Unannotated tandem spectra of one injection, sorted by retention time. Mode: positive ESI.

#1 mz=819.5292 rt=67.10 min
[463.4431, 1.00] [445.4735, 0.55] [634.6323, 0.46] [184.0007, 0.26] [321.9869, 0.20] [801.9004, 0.16] [802.6418, 0.15] [800.9813, 0.06] [186.1278, 0.05] [464.1256, 0.05] [760.7340, 0.05] [185.0585, 0.05] [721.7290, 0.04] [633.7686, 0.04] [632.7714, 0.04] [563.6320, 0.03]

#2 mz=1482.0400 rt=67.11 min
[879.6172, 1.00] [878.6871, 0.85] [877.5935, 0.63] [880.6543, 0.42] [851.5564, 0.40] [603.6588, 0.39] [905.6248, 0.34] [850.6627, 0.24] [876.6072, 0.22] [605.7007, 0.22] [852.4520, 0.21] [576.6570, 0.21] [604.6815, 0.21] [906.6362, 0.17] [606.5916, 0.17] [893.6860, 0.14] [602.6205, 0.14] [907.5507, 0.12]

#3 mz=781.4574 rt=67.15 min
[407.4094, 1.00] [389.4471, 0.42] [763.9519, 0.24] [391.3260, 0.23] [764.5741, 0.22] [340.0498, 0.21] [390.3970, 0.16] [763.0344, 0.14] [392.3163, 0.11] [722.6798, 0.07] [721.5073, 0.07] [264.2975, 0.06] [498.5789, 0.06] [499.5453, 0.05] [746.8125, 0.04] [737.4700, 0.03] [640.7723, 0.03] [408.2814, 0.03]

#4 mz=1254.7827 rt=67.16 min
[429.2508, 1.00] [1081.8169, 0.73] [457.4382, 0.69] [325.2277, 0.66] [769.4459, 0.56] [925.7650, 0.54] [1237.3571, 0.53] [1236.6401, 0.53] [587.5540, 0.49] [665.5981, 0.47] [668.6283, 0.45] [691.5731, 0.44] [533.4071, 0.42] [351.1438, 0.42] [717.6602, 0.42] [652.5787, 0.41] [667.4913, 0.40] [1003.8464, 0.38]

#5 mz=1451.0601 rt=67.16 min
[274.9685, 1.00] [602.5226, 0.21] [601.5161, 0.19] [575.5021, 0.18] [576.5032, 0.18] [256.9576, 0.07] [795.2469, 0.06] [121.1013, 0.05] [1139.3248, 0.05] [574.4929, 0.05] [854.8587, 0.05] [1065.6099, 0.05] [1013.2863, 0.05] [755.3477, 0.05] [163.1938, 0.04] [562.9710, 0.04] [271.8348, 0.04] [895.3691, 0.04]

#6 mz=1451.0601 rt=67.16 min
[849.5830, 1.00] [877.6331, 0.72] [876.6229, 0.62] [875.5850, 0.59] [850.6215, 0.48] [575.5570, 0.32] [603.5938, 0.26] [576.6304, 0.20] [601.6808, 0.20] [602.6454, 0.14] [878.6497, 0.14] [848.6239, 0.13] [847.5344, 0.11] [858.8009, 0.07] [832.5542, 0.06] [904.0779, 0.05] [573.7195, 0.04] [857.6566, 0.04]

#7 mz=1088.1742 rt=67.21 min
[524.6769, 1.00] [476.3571, 0.63] [448.3065, 0.51] [477.3800, 0.39] [564.7860, 0.39] [504.4895, 0.31] [502.3882, 0.29] [490.4096, 0.21] [527.4579, 0.19] [503.4485, 0.17] [1070.1407, 0.17] [532.5482, 0.15] [538.7911, 0.13] [550.6951, 0.12] [1071.0850, 0.11] [378.3739, 0.10] [528.4231, 0.09] [505.5753, 0.07]

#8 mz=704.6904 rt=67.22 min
[686.6923, 1.00] [184.0325, 0.34] [687.6259, 0.09] [563.5840, 0.07] [365.3271, 0.06] [579.4799, 0.05] [185.0610, 0.05] [392.3766, 0.05] [364.2463, 0.04] [366.3466, 0.04]

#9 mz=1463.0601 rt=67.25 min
[887.7606, 1.00] [886.7740, 0.95] [849.6243, 0.75] [860.8663, 0.73] [859.9143, 0.69] [888.5938, 0.66] [874.6271, 0.55] [575.5797, 0.46] [848.7928, 0.43] [1445.2815, 0.41] [869.7322, 0.40] [1022.0413, 0.38] [615.7821, 0.37] [861.6990, 0.36] [876.6255, 0.35] [1205.9149, 0.34] [873.6366, 0.34] [863.5511, 0.34]

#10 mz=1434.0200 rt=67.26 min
[1416.3018, 1.00] [859.7603, 0.67] [549.9349, 0.26] [847.5596, 0.25] [1151.1554, 0.23] [579.8836, 0.21] [573.6649, 0.19] [861.5940, 0.17] [781.7708, 0.17] [1345.2576, 0.16] [831.5608, 0.16] [1167.9316, 0.15] [1403.2388, 0.15] [821.5880, 0.15] [905.5740, 0.15] [961.4059, 0.15] [1372.1357, 0.14] [1417.2262, 0.14]

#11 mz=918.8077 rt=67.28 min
[883.8229, 1.00] [900.8123, 0.84] [787.7190, 0.41] [901.8774, 0.28] [859.8779, 0.20] [601.6199, 0.18] [617.5867, 0.17] [619.5406, 0.16] [637.4582, 0.15] [855.9552, 0.15] [605.6667, 0.14] [865.8685, 0.13] [604.6047, 0.13] [618.6187, 0.13] [860.7633, 0.11] [858.9659, 0.10] [873.9086, 0.10] [603.6797, 0.09]

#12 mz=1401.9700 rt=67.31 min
[852.6030, 1.00] [771.5379, 0.59] [1315.8994, 0.50] [823.5446, 0.49] [838.8705, 0.47] [587.4888, 0.46] [577.7496, 0.46] [1252.3793, 0.43] [825.6660, 0.43] [465.3809, 0.43] [1384.1929, 0.41] [824.6472, 0.40] [550.6639, 0.39] [965.8629, 0.36] [983.9679, 0.35] [1076.0051, 0.33] [1375.0360, 0.31] [855.7789, 0.30]

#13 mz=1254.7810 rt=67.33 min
[653.6453, 1.00] [430.3088, 0.75] [670.6652, 0.63] [1005.8347, 0.61] [326.1778, 0.59] [562.4899, 0.59] [1083.7666, 0.52] [560.2277, 0.50] [654.5300, 0.49] [1239.1929, 0.46] [561.5101, 0.43] [874.6017, 0.41] [325.2355, 0.36] [665.4550, 0.33] [667.6543, 0.33] [616.5244, 0.30] [692.6481, 0.29] [1200.9927, 0.26]

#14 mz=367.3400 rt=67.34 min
[159.0984, 1.00] [145.0586, 0.79] [241.1905, 0.71] [147.1410, 0.67] [255.2168, 0.66] [133.0768, 0.61] [219.1726, 0.59] [173.0986, 0.46] [161.1385, 0.43] [311.2591, 0.41] [213.1289, 0.40] [187.1170, 0.40] [201.1659, 0.38] [227.2505, 0.37] [285.2905, 0.30] [349.2503, 0.30] [247.2688, 0.30] [269.1820, 0.28]

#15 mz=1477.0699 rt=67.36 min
[875.6705, 1.00] [903.6659, 0.69] [876.5457, 0.65] [849.6503, 0.58] [877.6484, 0.50] [601.5953, 0.46] [629.7091, 0.43] [602.6064, 0.34] [850.5129, 0.33] [603.5250, 0.32] [901.7152, 0.31] [575.5668, 0.26] [874.6610, 0.26] [904.6609, 0.22] [847.4824, 0.22] [902.7568, 0.17] [848.4803, 0.16] [576.5912, 0.14]

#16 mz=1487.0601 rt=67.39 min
[1469.3326, 1.00] [885.7709, 0.88] [1468.6029, 0.84] [601.6157, 0.74] [1258.7106, 0.67] [867.7415, 0.59] [883.5490, 0.58] [750.8849, 0.57] [1443.5249, 0.53] [573.7147, 0.48] [925.8434, 0.46] [602.6910, 0.43] [884.7003, 0.41] [1399.4166, 0.39] [1299.2366, 0.38] [1077.2520, 0.38] [1285.0826, 0.38] [1426.9099, 0.37]

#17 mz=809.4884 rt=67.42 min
[435.4673, 1.00] [417.4936, 0.46] [526.5889, 0.26] [750.6338, 0.24] [264.2702, 0.23] [528.6303, 0.21] [527.5862, 0.16] [340.0222, 0.15] [792.5422, 0.14] [529.5854, 0.14] [791.7916, 0.11] [749.6687, 0.10] [790.8453, 0.06] [265.2938, 0.05] [502.6786, 0.03] [626.6697, 0.03] [500.5553, 0.03]

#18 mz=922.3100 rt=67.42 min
[221.0839, 1.00] [225.0425, 0.92] [239.0946, 0.63] [149.0446, 0.61] [299.0613, 0.46] [281.0506, 0.25] [524.5748, 0.24] [295.1035, 0.24] [184.0734, 0.22] [167.0548, 0.21] [300.0616, 0.18] [223.0807, 0.17] [222.0835, 0.16] [226.0426, 0.16] [240.0948, 0.14] [301.0591, 0.13] [227.0393, 0.13] [241.0908, 0.11]

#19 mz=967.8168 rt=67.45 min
[685.6294, 1.00] [949.9872, 0.09] [949.2654, 0.05] [950.9725, 0.04]

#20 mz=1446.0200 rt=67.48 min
[871.6317, 1.00] [853.5099, 0.25] [1428.3564, 0.23] [1200.3308, 0.15] [575.7351, 0.15] [872.5148, 0.12] [1191.9805, 0.12] [868.5753, 0.11] [860.7711, 0.11] [573.5509, 0.10] [603.6150, 0.10] [714.0637, 0.09] [841.6249, 0.09] [1324.1793, 0.09] [851.6588, 0.09] [1295.5646, 0.09] [1410.3513, 0.09] [797.5553, 0.08]

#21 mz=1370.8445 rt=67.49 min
[1354.1409, 1.00] [849.7083, 0.66] [796.7949, 0.29] [589.8887, 0.27] [1032.8502, 0.23] [1036.3340, 0.23] [1116.7323, 0.22] [993.7860, 0.21] [1353.3497, 0.21] [351.3622, 0.17] [1146.2476, 0.17] [759.0830, 0.16] [1252.9303, 0.16] [742.5374, 0.16] [810.5089, 0.16] [575.6262, 0.16] [535.2192, 0.15] [576.5187, 0.15]

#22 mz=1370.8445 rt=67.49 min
[1352.8185, 1.00] [850.8041, 0.96] [795.5195, 0.59] [1335.1951, 0.52] [784.5629, 0.50] [722.5667, 0.47] [522.4399, 0.46] [549.6025, 0.45] [758.9936, 0.45] [849.6898, 0.41] [594.5398, 0.39] [576.7209, 0.37] [744.6483, 0.36] [711.5289, 0.35] [1353.5587, 0.32] [659.6036, 0.32] [764.5198, 0.28] [749.5452, 0.27]

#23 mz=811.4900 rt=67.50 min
[435.5140, 1.00] [437.4630, 0.87] [794.5283, 0.52] [436.5128, 0.52] [752.6288, 0.51] [419.4799, 0.51] [417.4699, 0.42] [793.8668, 0.39] [418.4849, 0.32] [751.6677, 0.26] [184.0269, 0.23] [340.0717, 0.19] [793.1075, 0.18] [342.0602, 0.16] [341.0499, 0.11] [528.7106, 0.10] [527.5522, 0.09] [265.3282, 0.08]

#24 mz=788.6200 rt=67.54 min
[184.0167, 1.00] [519.4644, 0.38] [603.6033, 0.27] [547.5233, 0.18] [771.7712, 0.15] [545.5144, 0.13] [517.4926, 0.10] [573.5627, 0.06] [185.0022, 0.05] [770.7971, 0.05] [493.5709, 0.04] [465.4558, 0.04] [491.4475, 0.04] [521.5624, 0.03] [647.7997, 0.03]

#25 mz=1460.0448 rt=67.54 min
[575.5530, 1.00] [857.7999, 0.70] [885.6688, 0.68] [871.5991, 0.46] [1442.4545, 0.39] [489.5866, 0.33] [859.6570, 0.31] [561.6947, 0.30] [673.5670, 0.28] [914.5989, 0.27] [1052.9923, 0.27] [853.7029, 0.26] [1357.4882, 0.24] [864.6768, 0.23] [1205.1376, 0.22] [681.6146, 0.22] [875.8308, 0.22] [856.7712, 0.21]

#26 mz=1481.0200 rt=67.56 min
[877.6318, 1.00] [878.6008, 0.77] [603.6160, 0.41] [604.6370, 0.27] [879.6185, 0.04] [876.6655, 0.04] [859.6210, 0.04] [905.7042, 0.04] [850.6431, 0.03]

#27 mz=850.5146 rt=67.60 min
[576.6009, 1.00] [791.8041, 0.75] [832.9089, 0.36] [832.1244, 0.29] [577.5882, 0.22] [790.8856, 0.18] [815.9185, 0.17] [575.5746, 0.15] [833.7972, 0.10] [551.5068, 0.09] [807.8079, 0.09] [297.0592, 0.07] [283.2379, 0.07] [667.7577, 0.07] [814.7726, 0.06] [562.7199, 0.06] [605.7198, 0.06] [184.0843, 0.06]

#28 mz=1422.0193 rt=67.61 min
[849.6130, 1.00] [847.7827, 0.62] [850.5853, 0.52] [848.7239, 0.46] [575.6649, 0.39] [1405.3848, 0.38] [876.5719, 0.30] [821.5299, 0.28] [875.5948, 0.25] [1404.3983, 0.25] [576.6602, 0.25] [820.6575, 0.23] [573.6692, 0.22] [822.4716, 0.22] [548.6302, 0.22] [601.5741, 0.21] [574.6743, 0.17] [830.8866, 0.13]

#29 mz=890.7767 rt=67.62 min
[591.5234, 1.00] [873.8705, 0.54] [617.6415, 0.31] [577.6395, 0.27] [873.2196, 0.25] [619.5865, 0.20] [603.5525, 0.13] [855.8424, 0.12] [549.5560, 0.09] [575.5394, 0.09] [593.5775, 0.06] [589.6420, 0.05] [872.2643, 0.04] [832.8240, 0.04] [565.4983, 0.03] [576.5565, 0.03]

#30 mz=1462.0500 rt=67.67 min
[1376.9033, 1.00] [575.8058, 0.94] [887.5944, 0.81] [849.5669, 0.76] [859.7465, 0.61] [1193.9034, 0.53] [1443.5554, 0.53] [587.6276, 0.42] [1244.3212, 0.42] [476.6876, 0.41] [1452.9281, 0.41] [998.7968, 0.39] [875.5085, 0.36] [861.7610, 0.36] [886.7054, 0.34] [601.7508, 0.33] [1418.2334, 0.32] [823.2429, 0.32]

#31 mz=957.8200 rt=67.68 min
[940.0861, 1.00] [939.1420, 0.33] [941.0100, 0.22] [897.8015, 0.17] [658.6512, 0.14] [604.6241, 0.13] [871.0048, 0.11] [921.9985, 0.09] [899.9799, 0.09] [629.6241, 0.09] [605.6849, 0.08] [603.6418, 0.08] [816.8964, 0.08] [941.8146, 0.08] [923.0085, 0.08] [894.8936, 0.07] [898.9132, 0.07] [675.6827, 0.07]

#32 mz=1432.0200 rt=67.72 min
[1414.3821, 1.00] [828.9169, 0.72] [578.6436, 0.70] [887.6851, 0.43] [1413.3215, 0.43] [843.6261, 0.42] [854.4276, 0.42] [826.9840, 0.38] [1149.8438, 0.38] [622.9376, 0.37] [811.5602, 0.33] [857.6993, 0.32] [978.2224, 0.26] [1396.4846, 0.24] [1300.2351, 0.23] [867.6257, 0.22] [845.8069, 0.21] [1147.7662, 0.21]

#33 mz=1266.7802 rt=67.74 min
[606.7514, 1.00] [607.6857, 0.70] [660.5066, 0.52] [662.4757, 0.48] [605.6880, 0.30] [415.3174, 0.25] [325.2113, 0.24] [339.1838, 0.24] [661.5027, 0.23] [457.3777, 0.23] [664.4597, 0.22] [663.6555, 0.21] [429.4578, 0.21] [441.3105, 0.21] [1249.3811, 0.20] [678.5319, 0.19] [873.7404, 0.19] [637.5638, 0.19]

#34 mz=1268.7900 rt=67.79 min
[1250.9792, 1.00] [666.6017, 0.45] [665.5715, 0.36] [1017.8228, 0.28] [874.8080, 0.25] [640.4900, 0.25] [1173.8478, 0.24] [1107.9773, 0.24] [680.2422, 0.21] [667.5875, 0.18] [469.3380, 0.18] [682.0137, 0.18] [533.4170, 0.17] [798.0757, 0.17] [1069.7915, 0.16] [457.4004, 0.16] [1010.3955, 0.16] [717.3500, 0.16]

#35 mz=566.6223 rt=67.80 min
[300.3601, 1.00] [549.6634, 0.66] [370.3911, 0.36] [548.7655, 0.32] [282.3495, 0.27] [267.2843, 0.12] [520.6841, 0.08] [281.2819, 0.08] [309.3353, 0.08] [310.3672, 0.08] [547.7111, 0.06] [298.3351, 0.06] [536.7252, 0.06] [328.3971, 0.06] [356.4099, 0.04] [272.3426, 0.04] [327.3344, 0.03] [524.4403, 0.03]

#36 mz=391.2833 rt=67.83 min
[149.0391, 1.00] [279.1558, 0.94] [113.1059, 0.33] [167.0364, 0.21] [261.0181, 0.18] [373.4311, 0.05]

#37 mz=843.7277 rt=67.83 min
[184.0197, 1.00] [825.8003, 0.45] [658.6547, 0.32] [185.0186, 0.03] [702.6641, 0.03]

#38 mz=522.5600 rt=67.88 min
[272.3014, 1.00] [504.5872, 0.99]

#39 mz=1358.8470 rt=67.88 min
[1187.1421, 1.00] [1108.7943, 0.76] [429.3963, 0.70] [1341.8989, 0.51] [325.2288, 0.48] [756.6517, 0.43] [795.8568, 0.43] [457.5038, 0.42] [873.9148, 0.42] [430.4087, 0.40] [353.3348, 0.37] [741.8053, 0.37] [561.4860, 0.37] [533.3298, 0.33] [900.6230, 0.30] [458.3835, 0.30] [354.2794, 0.29] [757.9049, 0.29]

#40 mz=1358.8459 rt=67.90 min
[325.1780, 1.00] [429.3650, 0.67] [1107.8064, 0.56] [637.4926, 0.54] [533.3320, 0.49] [457.3398, 0.47] [1185.8235, 0.46] [561.4540, 0.46] [1029.7808, 0.45] [379.2968, 0.39] [756.7026, 0.31] [587.4816, 0.31] [977.7458, 0.26] [691.6302, 0.25] [393.2892, 0.25] [795.5569, 0.24] [899.6218, 0.22] [741.5256, 0.22]

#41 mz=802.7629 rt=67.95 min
[184.0618, 1.00] [784.8911, 0.97] [522.6199, 0.36] [785.9377, 0.21] [661.8435, 0.19] [533.6327, 0.15] [520.6626, 0.13] [547.6100, 0.09] [184.9195, 0.08] [561.6795, 0.08] [573.7056, 0.07] [531.6307, 0.07] [559.6418, 0.07] [617.6928, 0.06] [766.9353, 0.06] [545.6227, 0.05] [518.7601, 0.05] [521.6508, 0.05]

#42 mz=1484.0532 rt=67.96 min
[881.5778, 1.00] [885.4537, 0.95] [1468.1439, 0.94] [875.6104, 0.55] [1469.0809, 0.53] [883.5553, 0.49] [880.6465, 0.48] [601.7044, 0.46] [894.8774, 0.42] [908.6307, 0.38] [1382.6378, 0.35] [871.6726, 0.35] [839.6221, 0.34] [865.8040, 0.30] [762.6282, 0.30] [900.6636, 0.30] [896.8044, 0.29] [603.4987, 0.28]

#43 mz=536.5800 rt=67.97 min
[519.2278, 1.00] [503.1682, 0.37] [518.5519, 0.29] [281.0694, 0.24]

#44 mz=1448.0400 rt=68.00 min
[873.5087, 1.00] [847.5400, 0.97] [599.6269, 0.72] [877.6008, 0.64] [576.6981, 0.58] [754.7279, 0.56] [601.6539, 0.52] [826.6497, 0.48] [876.1965, 0.39] [958.5355, 0.39] [836.7008, 0.37] [899.6628, 0.36] [853.5236, 0.30] [701.4205, 0.30] [855.7059, 0.29] [720.4387, 0.26] [575.4879, 0.26] [603.7794, 0.26]

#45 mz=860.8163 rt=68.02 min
[184.0729, 1.00] [264.2678, 0.20] [185.0765, 0.12] [860.8108, 0.06] [262.2517, 0.05]

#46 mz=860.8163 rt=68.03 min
[784.8339, 1.00] [842.9160, 0.90] [578.3842, 0.62] [675.7377, 0.50] [802.9716, 0.47] [184.0039, 0.42] [554.6209, 0.38] [719.8696, 0.35] [526.6429, 0.35] [580.6357, 0.34] [264.2626, 0.34] [800.7944, 0.26] [843.8208, 0.23] [528.6324, 0.20] [773.7335, 0.19] [603.7972, 0.18] [824.9768, 0.16] [553.6846, 0.15]

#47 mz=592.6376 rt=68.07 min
[574.7192, 1.00]

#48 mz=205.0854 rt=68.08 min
[149.1321, 1.00] [135.1168, 0.76] [130.1217, 0.73] [103.1332, 0.50] [184.9854, 0.49] [202.9648, 0.47]

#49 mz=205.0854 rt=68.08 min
[149.0281, 1.00] [187.1544, 0.16] [135.1767, 0.14] [188.1889, 0.09] [123.1442, 0.07] [119.8833, 0.05] [177.1903, 0.04] [121.1089, 0.04] [109.0611, 0.03] [159.1667, 0.03] [144.0221, 0.03]

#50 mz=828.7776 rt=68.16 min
[183.9967, 1.00] [810.8408, 0.91] [522.5869, 0.43] [687.6757, 0.33] [811.7738, 0.31] [559.5227, 0.18] [392.2956, 0.16] [546.5387, 0.13] [437.4818, 0.12] [643.6464, 0.12] [548.6824, 0.08] [573.5559, 0.07] [770.7994, 0.07] [184.9206, 0.06] [576.4926, 0.06] [547.6110, 0.06] [768.7372, 0.06] [572.6559, 0.05]

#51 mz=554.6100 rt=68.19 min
[535.7927, 1.00] [536.7057, 0.13]

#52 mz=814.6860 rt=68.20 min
[183.9990, 1.00] [546.5038, 0.99] [545.5070, 0.45] [797.7445, 0.33] [798.7418, 0.26] [574.5830, 0.13] [630.6689, 0.09] [544.5123, 0.08] [185.0061, 0.08] [392.3180, 0.07] [572.5933, 0.07] [393.3690, 0.05] [573.5801, 0.05] [548.5388, 0.05] [780.5044, 0.04] [364.3008, 0.04] [547.6343, 0.04] [424.5036, 0.04]

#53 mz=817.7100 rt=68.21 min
[800.8185, 1.00] [184.0261, 0.69] [546.5253, 0.66] [574.5633, 0.64] [632.6603, 0.60] [548.5555, 0.60] [520.5175, 0.55] [545.5483, 0.34] [519.5417, 0.28] [547.5389, 0.28] [800.0305, 0.25] [782.7137, 0.22] [573.6141, 0.21] [602.6249, 0.19] [518.5103, 0.14] [576.6100, 0.14] [600.5969, 0.10] [185.0192, 0.09]

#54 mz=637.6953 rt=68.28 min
[619.7670, 1.00] [581.4921, 0.36] [369.4441, 0.32] [355.3577, 0.32] [620.7429, 0.21] [595.7524, 0.16] [577.8657, 0.15] [618.8607, 0.10] [591.7103, 0.08] [629.2356, 0.08] [368.4489, 0.07] [607.9092, 0.07] [602.6735, 0.06] [367.3751, 0.06] [582.5487, 0.05] [385.4702, 0.05] [579.3467, 0.05] [609.8593, 0.04]

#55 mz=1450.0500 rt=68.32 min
[875.5577, 1.00] [849.4972, 0.99] [601.5500, 0.38] [575.5631, 0.36] [847.5576, 0.32] [877.6714, 0.22] [821.7637, 0.10] [603.5702, 0.10] [573.5580, 0.09] [876.5298, 0.08] [903.6119, 0.07] [857.6228, 0.05] [831.5026, 0.05] [850.3407, 0.05] [1432.1974, 0.04] [873.6757, 0.03]

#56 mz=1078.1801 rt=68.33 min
[553.6102, 1.00] [525.5795, 0.96] [554.6135, 0.53] [524.5760, 0.52] [552.6068, 0.46] [526.5828, 0.46] [296.3306, 0.27] [490.3072, 0.27] [297.3339, 0.21] [491.3106, 0.20] [268.2993, 0.10] [269.3029, 0.07] [535.6002, 0.06] [392.3303, 0.06] [507.5699, 0.04] [393.3328, 0.03] [298.3372, 0.03] [536.6016, 0.03]

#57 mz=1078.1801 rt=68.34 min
[553.6952, 1.00] [525.6700, 0.89] [552.7025, 0.52] [554.6693, 0.52] [524.6781, 0.49] [526.6584, 0.39] [490.3859, 0.25] [491.3830, 0.19]

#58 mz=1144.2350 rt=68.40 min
[532.4939, 1.00] [490.4475, 0.21] [533.4241, 0.21] [592.8214, 0.19] [518.4645, 0.10] [552.7086, 0.06] [538.8613, 0.05] [1084.3900, 0.04] [568.5433, 0.04] [540.4711, 0.04] [557.6090, 0.03] [560.5305, 0.03]

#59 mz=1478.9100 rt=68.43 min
[274.9691, 1.00] [604.5390, 0.15] [602.5205, 0.15] [1269.9690, 0.11] [552.5953, 0.08] [630.5620, 0.08] [1298.6842, 0.07] [703.2224, 0.07] [821.0732, 0.07] [601.5035, 0.07] [1292.2761, 0.07] [725.1953, 0.07] [256.9581, 0.06] [450.0675, 0.06] [274.3003, 0.06] [239.8473, 0.06] [201.2167, 0.06] [239.8857, 0.06]

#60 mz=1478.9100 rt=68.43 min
[877.6653, 1.00] [875.7832, 0.92] [876.7189, 0.76] [878.6241, 0.74] [903.6404, 0.73] [904.7479, 0.64] [849.6653, 0.61] [575.6449, 0.34] [604.7440, 0.32] [603.7507, 0.31] [601.6542, 0.28] [602.6494, 0.27] [630.7720, 0.26] [629.7172, 0.26] [850.7589, 0.21] [875.1398, 0.13] [576.7223, 0.12] [860.4905, 0.09]

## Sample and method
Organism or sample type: Homo sapiens
MS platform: LTQ Orbitrap Velos
Time: 0 h
Treatment: icMERS-CoV infection
Material: primary human airway epithelial cells
Method: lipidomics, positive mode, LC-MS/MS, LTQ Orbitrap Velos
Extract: MPLEx chloroform/methanol, lipid phase
Data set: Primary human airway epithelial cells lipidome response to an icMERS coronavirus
